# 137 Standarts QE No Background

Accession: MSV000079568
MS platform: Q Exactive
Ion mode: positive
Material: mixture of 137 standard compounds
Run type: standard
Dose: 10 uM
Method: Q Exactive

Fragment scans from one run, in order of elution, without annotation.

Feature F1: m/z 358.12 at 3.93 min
298.1544;100
149.0710;35
296.1389;32
282.1231;31
297.1461;21
283.1306;17
328.1108;11
281.1154;10
162.0786;9
299.1575;7
136.0756;6
149.0832;6
268.1075;6
280.1076;4
295.1308;4

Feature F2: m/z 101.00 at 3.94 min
83.0496;100
101.0036;28
82.0115;27
87.0019;18
86.0040;15

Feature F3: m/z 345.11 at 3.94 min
149.0710;100
282.1232;90
297.1464;50
296.1389;47
162.0785;22
149.0834;16
136.0756;12
121.0886;11
281.1153;11
328.1109;7
283.1264;7
278.1285;6
314.0947;5
214.0350;5
267.1359;4

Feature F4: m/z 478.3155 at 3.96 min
478.3161;100
100.1124;29
259.1689;11
284.1342;6
301.1794;4
283.1311;3
283.1687;2
213.1633;2
197.1322;1
241.1583;1
319.1898;1
142.1225;1

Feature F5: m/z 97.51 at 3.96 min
86.0040;100
76.9988;44
95.0092;22
79.0218;9

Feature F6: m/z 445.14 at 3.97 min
149.0712;100
282.1233;85
297.1468;68
162.0786;22
149.0835;22
296.1391;13
136.0757;10
328.1111;8
121.0886;7
279.1367;5
278.1284;4
267.1360;4
268.1445;4

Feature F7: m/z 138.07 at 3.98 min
138.0690;100
117.0032;77
114.9711;62
116.0055;41
119.0732;32
86.0040;27
107.9977;25
78.9504;21
107.0001;18
108.0168;17
118.0655;11
76.9989;9
108.9954;6
112.0074;5
99.0115;4
96.0891;4
87.0019;4
95.0094;4

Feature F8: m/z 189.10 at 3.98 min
147.0551;100
189.1021;34
130.0287;23
104.0498;4

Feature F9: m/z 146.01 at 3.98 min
116.0054;100
107.0002;45
87.0445;25
86.0041;12
125.0104;6
79.0217;5
118.9676;4

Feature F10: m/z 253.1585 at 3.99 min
253.1584;100
157.0647;24
197.0959;14
183.0803;11
159.0802;7
171.0802;5
211.1115;5
133.0647;5
107.0858;5
145.0647;4
107.0495;3
185.0960;2
81.0705;2
95.0858;2
109.1014;2
93.0703;2
86.0605;2
198.1039;2
225.1270;2
121.1015;1
161.0962;1
173.0965;1
145.1010;1

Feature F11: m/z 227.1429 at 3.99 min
227.1427;100
133.0647;79
159.0803;31
81.0704;23
185.0960;19
157.0647;13
145.0645;4
171.0802;4
147.0802;4
95.0859;4

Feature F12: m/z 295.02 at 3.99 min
279.9943;100
295.0177;86
232.9988;33
234.0065;8

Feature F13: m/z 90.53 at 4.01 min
88.0047;100
79.0183;98
86.0040;61
76.9989;36
88.0235;35
88.0002;30
78.9953;9

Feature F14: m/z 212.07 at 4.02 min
207.0047;100
197.9995;75
203.0615;28
184.0023;27
134.9789;19
91.0546;18
133.0647;16
191.0375;12
141.1884;12

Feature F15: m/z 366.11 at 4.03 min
160.0425;100
114.0374;62
122.0601;26
217.0607;15
349.0846;12
87.0267;10
275.0652;9
162.0547;8
311.1023;6
189.0660;6
179.0810;5

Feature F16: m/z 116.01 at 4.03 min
93.0370;100
86.0041;84
75.0266;76
107.0003;31
76.9988;28
95.0092;27
88.0762;8
92.9484;7
108.9954;7
89.8827;5
87.9276;5

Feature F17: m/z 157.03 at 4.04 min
79.0217;100
116.0054;20
107.0001;10

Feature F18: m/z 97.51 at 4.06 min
86.0040;100
76.9988;42
95.0092;24
79.0217;7

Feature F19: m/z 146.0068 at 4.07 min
116.0054;100
107.0002;49
86.0040;9
125.0106;8
87.0446;8
97.9949;6
79.0216;5
121.9665;5

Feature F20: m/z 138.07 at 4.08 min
117.0031;100
138.0691;69
114.9710;55
116.0055;53
107.9978;38
86.0040;36
107.0001;27
108.0167;22
108.9950;21
76.9988;19
119.0729;18
78.9503;18
87.0018;12
118.0652;10
77.9968;9
95.0092;9
96.9608;4
118.0009;4
126.0083;4

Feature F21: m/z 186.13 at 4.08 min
163.1146;100
145.1041;35
93.0370;26
75.0266;24
79.0215;24
127.0938;13
95.0163;12
107.0524;10
77.0058;9
121.0679;6
127.1118;6

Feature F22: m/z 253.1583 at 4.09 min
253.1583;100
157.0648;25
197.0959;18
183.0802;8
197.1166;8
159.0800;7
107.0858;7
133.0648;7
95.0857;6
171.0799;3
109.1013;3
179.0541;3
225.1275;3
205.0618;3
211.1110;2
97.9917;2
81.0704;2
180.0618;2
174.0619;2
141.0542;2
175.0715;2
93.0703;2
107.0495;2
161.0956;2
145.0655;2
210.0545;2
166.0650;2
163.0169;2
193.0514;2
232.1159;1
219.0595;1
121.1005;1
163.0316;1

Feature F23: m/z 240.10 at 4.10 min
127.0212;100
154.0860;35
87.0268;19
97.0650;5

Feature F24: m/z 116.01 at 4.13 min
93.0370;100
75.0266;89
86.0041;78
76.9988;37
107.0003;28
95.0092;26
88.0764;11
98.0682;7

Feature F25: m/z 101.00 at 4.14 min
83.0496;100
82.0114;44
101.0037;21
86.0041;19
87.0019;18
77.9969;5
89.0022;5

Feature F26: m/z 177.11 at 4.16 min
118.0415;100
135.0678;69
92.0625;10
149.0233;5

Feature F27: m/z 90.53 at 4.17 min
79.0184;100
88.0048;82
86.0041;48
88.0237;33
88.0003;29
78.9954;11
76.9988;9
87.0050;9
84.9461;8

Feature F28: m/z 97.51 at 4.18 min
86.0040;100
76.9988;48
95.0092;25
79.0217;8

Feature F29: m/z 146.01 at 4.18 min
116.0054;100
107.0002;54
87.0445;16
86.0041;13
121.9664;6
125.0105;5

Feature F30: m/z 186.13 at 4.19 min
163.1147;100
145.1042;38
93.0370;27
79.0216;25
75.0267;24
95.0163;12
127.0938;11
107.0527;10
77.0059;10
121.0682;5

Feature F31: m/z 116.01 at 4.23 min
93.0370;100
86.0041;88
75.0267;79
76.9988;29
107.0005;21
95.0090;11
88.0763;10
92.9487;5

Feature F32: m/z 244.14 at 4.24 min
159.0916;100
185.0708;88
202.0974;72
203.0619;9

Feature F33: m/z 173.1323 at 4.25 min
173.1325;100
145.1012;71
117.0701;15

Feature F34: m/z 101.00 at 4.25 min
83.0497;100
82.0117;39
87.0020;37
101.0037;13
77.9969;9
86.0040;8

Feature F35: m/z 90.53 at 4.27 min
79.0183;100
88.0051;84
86.0042;45
88.0004;29
88.0237;26
76.9989;8
78.9954;8
87.0044;7

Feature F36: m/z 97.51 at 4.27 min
86.0040;100
76.9988;45
95.0093;22
79.0217;7

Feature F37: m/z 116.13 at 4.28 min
93.0371;100
75.0267;90
86.0041;85
107.0003;32
76.9988;31
95.0093;24
108.9943;10
86.9528;7
88.0761;5

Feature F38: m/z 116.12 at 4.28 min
93.0371;100
86.0040;97
75.0267;69
76.9989;30
107.0006;14
95.0090;10
92.9486;9
98.0685;8

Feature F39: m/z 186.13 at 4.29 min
163.1147;100
145.1041;33
93.0370;28
75.0266;26
79.0216;24
127.0938;12
95.0163;11
107.0526;11
77.0060;7
121.0680;5
181.1252;4

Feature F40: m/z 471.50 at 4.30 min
151.0753;100
150.1018;65
189.0908;37
191.0700;34
307.1771;30
165.0914;25
341.1388;21
220.0964;17
204.1588;16
313.1425;16
244.1543;15
174.0670;7
327.1593;7
384.1814;7
307.6791;7
313.6793;6
282.1238;5
441.4267;5
203.0694;5
314.1830;5
202.1427;5
116.0706;5
297.1474;5
220.9059;4
88.0053;4
